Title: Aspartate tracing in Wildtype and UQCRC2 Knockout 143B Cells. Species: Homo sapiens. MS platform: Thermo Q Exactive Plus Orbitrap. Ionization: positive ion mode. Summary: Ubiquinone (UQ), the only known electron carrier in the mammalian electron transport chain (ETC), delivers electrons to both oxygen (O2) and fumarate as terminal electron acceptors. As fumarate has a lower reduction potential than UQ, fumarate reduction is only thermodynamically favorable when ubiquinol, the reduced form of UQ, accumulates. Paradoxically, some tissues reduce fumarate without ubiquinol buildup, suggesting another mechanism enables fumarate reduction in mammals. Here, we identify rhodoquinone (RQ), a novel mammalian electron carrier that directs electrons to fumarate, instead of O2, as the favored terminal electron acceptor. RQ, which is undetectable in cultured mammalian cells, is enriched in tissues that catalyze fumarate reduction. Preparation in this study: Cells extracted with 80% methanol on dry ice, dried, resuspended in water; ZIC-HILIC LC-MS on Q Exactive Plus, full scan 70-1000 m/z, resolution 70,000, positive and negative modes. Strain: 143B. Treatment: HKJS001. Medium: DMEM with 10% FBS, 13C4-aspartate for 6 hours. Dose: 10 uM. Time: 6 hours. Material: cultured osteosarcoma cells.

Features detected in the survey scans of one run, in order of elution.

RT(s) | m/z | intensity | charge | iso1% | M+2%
343 | 118.045 | 4.6e4 | - | - | -
343 | 118.073 | 4.0e4 | - | - | -
343 | 98.986 | 3.8e4 | - | - | -
343 | 184.133 | 3.7e4 | - | - | -
343 | 174.149 | 3.7e4 | - | - | -
345 | 87.094 | 1.1e5 | - | - | -
345 | 291.070 | 7.8e4 | - | - | -
345 | 212.080 | 7.4e4 | - | - | -
345 | 174.014 | 7.1e4 | - | - | -
345 | 154.086 | 6.7e4 | - | - | -
345 | 303.122 | 6.5e4 | - | - | -
345 | 108.081 | 6.5e4 | - | - | -
345 | 177.134 | 5.9e4 | - | - | -
345 | 337.072 | 5.6e4 | - | - | -
345 | 432.164 | 5.1e4 | - | - | -
345 | 98.097 | 5.1e4 | - | - | -
345 | 235.205 | 4.7e4 | - | - | -
345 | 222.148 | 4.6e4 | - | - | -
345 | 212.164 | 3.9e4 | - | - | -
345 | 212.195 | 3.0e4 | - | - | -
346 | 213.123 | 1.2e5 | - | - | -
346 | 150.051 | 1.1e5 | - | - | -
346 | 213.112 | 4.3e4 | - | - | -
346 | 335.278 | 4.1e4 | - | - | -
346 | 175.119 | 4.1e4 | - | - | -
346 | 262.180 | 4.0e4 | - | - | -
346 | 245.149 | 3.0e4 | - | - | -
348 | 141.066 | 2.2e5 | - | - | -
348 | 248.149 | 1.9e5 | - | - | -
348 | 391.283 | 4.8e4 | - | - | -
348 | 262.128 | 4.7e4 | - | - | -
348 | 223.169 | 4.7e4 | - | - | -
348 | 371.192 | 4.6e4 | - | - | -
348 | 173.092 | 3.7e4 | - | - | -
348 | 234.083 | 3.3e4 | - | - | -
349 | 137.046 | 2.2e5 | - | - | -
349 | 101.108 | 7.4e4 | - | - | -
349 | 127.123 | 5.8e4 | - | - | -
349 | 139.112 | 5.1e4 | - | - | -
349 | 307.043 | 5.1e4 | - | - | -
349 | 186.222 | 4.6e4 | - | - | -
349 | 134.117 | 4.2e4 | - | - | -
349 | 543.339 | 4.1e4 | - | - | -
349 | 164.136 | 3.8e4 | - | - | -
349 | 223.096 | 3.6e4 | - | - | -
351 | 87.027 | 2.5e5 | - | - | -
351 | 127.073 | 7.3e4 | - | - | -
351 | 171.156 | 5.6e4 | - | - | -
351 | 124.040 | 5.4e4 | - | - | -
351 | 134.031 | 5.2e4 | - | - | -
351 | 126.128 | 3.9e4 | - | - | -
351 | 105.001 | 3.6e4 | - | - | -
351 | 139.086 | 3.4e4 | - | - | -
351 | 201.123 | 3.3e4 | - | - | -
352 | 164.092 | 1.1e5 | - | - | -
352 | 150.053 | 1.1e5 | - | - | -
352 | 194.022 | 9.7e4 | - | - | -
352 | 355.028 | 7.6e4 | - | - | -
352 | 383.115 | 7.6e4 | - | - | -
352 | 377.010 | 5.0e4 | - | - | -
352 | 85.011 | 4.8e4 | - | - | -
352 | 189.067 | 4.5e4 | - | - | -
352 | 416.184 | 4.1e4 | - | - | -
353 | 132.081 | 2.2e5 | - | - | -
353 | 227.079 | 1.5e5 | - | - | -
353 | 150.052 | 1.3e5 | - | - | -
353 | 170.060 | 1.3e5 | - | - | -
353 | 106.049 | 1.1e5 | - | - | -
353 | 243.053 | 1.1e5 | - | - | -
353 | 152.062 | 8.4e4 | - | - | -
353 | 182.117 | 6.2e4 | - | - | -
353 | 105.037 | 5.8e4 | - | - | -
353 | 271.226 | 5.6e4 | - | - | -
353 | 212.127 | 5.2e4 | - | - | -
353 | 544.456 | 4.3e4 | - | - | -
353 | 151.112 | 4.1e4 | - | - | -
353 | 209.154 | 4.0e4 | - | - | -
353 | 160.075 | 3.9e4 | - | - | -
355 | 115.054 | 7.5e4 | - | - | -
355 | 166.107 | 6.0e4 | - | - | -
355 | 280.096 | 5.8e4 | - | - | -
355 | 417.065 | 5.5e4 | - | - | -
355 | 142.065 | 4.1e4 | - | - | -
355 | 198.112 | 3.6e4 | - | - | -
355 | 285.119 | 3.3e4 | - | - | -
356 | 249.061 | 1.6e5 | - | - | -
356 | 213.054 | 6.6e4 | - | - | -
356 | 180.138 | 5.3e4 | - | - | -
356 | 143.073 | 5.0e4 | - | - | -
356 | 176.143 | 5.0e4 | - | - | -
356 | 126.066 | 4.3e4 | - | - | -
356 | 420.331 | 4.0e4 | - | - | -
356 | 177.127 | 3.4e4 | - | - | -
356 | 226.107 | 3.3e4 | - | - | -
356 | 612.181 | 3.2e4 | - | - | -
358 | 119.069 | 4.6e4 | - | - | -
358 | 282.279 | 3.3e4 | - | - | -
359 | 211.069 | 2.1e5 | - | - | -
359 | 268.092 | 4.2e4 | - | - | -
359 | 89.073 | 4.1e4 | - | - | -
359 | 166.097 | 3.3e4 | - | - | -
359 | 274.216 | 3.0e4 | - | - | -
361 | 171.076 | 7.2e4 | - | - | -
361 | 145.985 | 5.7e4 | - | - | -
361 | 198.149 | 3.2e4 | - | - | -
361 | 185.128 | 3.0e4 | - | - | -
362 | 178.086 | 1.2e5 | - | - | -
362 | 129.066 | 1.1e5 | - | - | -
362 | 246.108 | 6.9e4 | - | - | -
362 | 231.133 | 4.7e4 | - | - | -
362 | 262.073 | 4.1e4 | - | - | -
362 | 188.147 | 2.8e4 | - | - | -
364 | 88.079 | 6.2e4 | - | - | -
364 | 143.081 | 5.4e4 | - | - | -
365 | 138.055 | 1.3e5 | - | - | -
365 | 170.117 | 1.1e5 | - | - | -
365 | 124.041 | 7.3e4 | - | - | -
365 | 176.037 | 6.1e4 | - | - | -
365 | 165.102 | 3.2e4 | - | - | -
367 | 282.119 | 2.0e5 | 1 | 14 | -
367 | 192.024 | 8.3e4 | - | - | -
367 | 304.190 | 5.0e4 | - | - | -
367 | 280.090 | 4.6e4 | - | - | -
367 | 148.076 | 4.0e4 | - | - | -
367 | 284.961 | 4.0e4 | - | - | -
367 | 150.077 | 3.9e4 | - | - | -
367 | 257.149 | 3.3e4 | - | - | -
367 | 159.149 | 3.0e4 | - | - | -
368 | 241.081 | 4.5e4 | - | - | -
368 | 106.050 | 4.3e4 | - | - | -
368 | 90.018 | 4.0e4 | - | - | -
368 | 90.055 | 3.6e4 | - | - | -
368 | 369.428 | 3.4e4 | - | - | -
368 | 225.138 | 2.9e4 | - | - | -
369 | 258.108 | 2.3e5 | 1 | 16 | -
369 | 148.060 | 4.9e4 | - | - | -
369 | 267.195 | 4.4e4 | - | - | -
369 | 403.111 | 4.0e4 | - | - | -
369 | 166.975 | 3.9e4 | - | - | -
369 | 147.055 | 3.8e4 | - | - | -
369 | 155.070 | 3.5e4 | - | - | -
369 | 129.070 | 3.4e4 | - | - | -
369 | 105.954 | 3.4e4 | - | - | -
369 | 83.015 | 3.1e4 | - | - | -
369 | 118.123 | 2.6e4 | - | - | -
371 | 112.051 | 1.8e5 | - | - | -
371 | 205.118 | 6.5e4 | - | - | -
371 | 141.983 | 5.9e4 | - | - | -
371 | 227.063 | 5.3e4 | - | - | -
371 | 611.183 | 5.0e4 | - | - | -
371 | 266.074 | 4.1e4 | - | - | -
371 | 97.040 | 3.8e4 | - | - | -
371 | 173.081 | 3.8e4 | - | - | -
371 | 198.112 | 3.5e4 | - | - | -
371 | 170.081 | 3.0e4 | - | - | -
372 | 212.033 | 6.7e4 | - | - | -
372 | 132.066 | 4.3e4 | - | - | -
372 | 109.065 | 4.1e4 | - | - | -
372 | 274.057 | 3.9e4 | - | - | -
372 | 522.596 | 3.8e4 | - | - | -
372 | 206.139 | 3.7e4 | - | - | -
374 | 275.091 | 1.0e5 | - | - | -
374 | 121.101 | 4.2e4 | - | - | -
374 | 312.362 | 3.8e4 | - | - | -
374 | 123.117 | 3.3e4 | - | - | -
374 | 220.206 | 3.3e4 | - | - | -
374 | 147.080 | 3.2e4 | - | - | -
374 | 122.006 | 3.2e4 | - | - | -
374 | 264.196 | 2.9e4 | - | - | -
374 | 174.149 | 2.8e4 | - | - | -
375 | 429.278 | 3.7e4 | - | - | -
375 | 228.098 | 3.6e4 | - | - | -
375 | 339.263 | 3.5e4 | - | - | -
375 | 237.185 | 2.5e4 | - | - | -
377 | 121.040 | 9.5e4 | - | - | -
377 | 128.954 | 9.5e4 | - | - | -
377 | 295.128 | 5.2e4 | - | - | -
377 | 304.175 | 4.7e4 | - | - | -
377 | 276.119 | 4.3e4 | - | - | -
377 | 204.134 | 4.0e4 | - | - | -
377 | 244.092 | 3.6e4 | - | - | -
377 | 364.227 | 3.2e4 | - | - | -
378 | 74.099 | 6.7e4 | - | - | -
378 | 171.143 | 6.3e4 | - | - | -
378 | 184.133 | 4.9e4 | - | - | -
378 | 98.072 | 2.9e4 | - | - | -
380 | 242.175 | 4.7e4 | - | - | -
380 | 192.102 | 3.2e4 | - | - | -
380 | 173.156 | 3.1e4 | - | - | -
380 | 206.190 | 2.9e4 | - | - | -
381 | 261.144 | 1.0e5 | - | - | -
381 | 157.061 | 6.5e4 | - | - | -
381 | 144.927 | 5.2e4 | - | - | -
381 | 458.383 | 3.9e4 | - | - | -
381 | 284.961 | 3.1e4 | - | - | -
381 | 163.123 | 3.0e4 | - | - | -
383 | 148.097 | 2.0e5 | - | - | -
383 | 226.180 | 4.7e4 | - | - | -
383 | 105.074 | 4.6e4 | - | - | -
384 | 160.108 | 1.0e5 | - | - | -
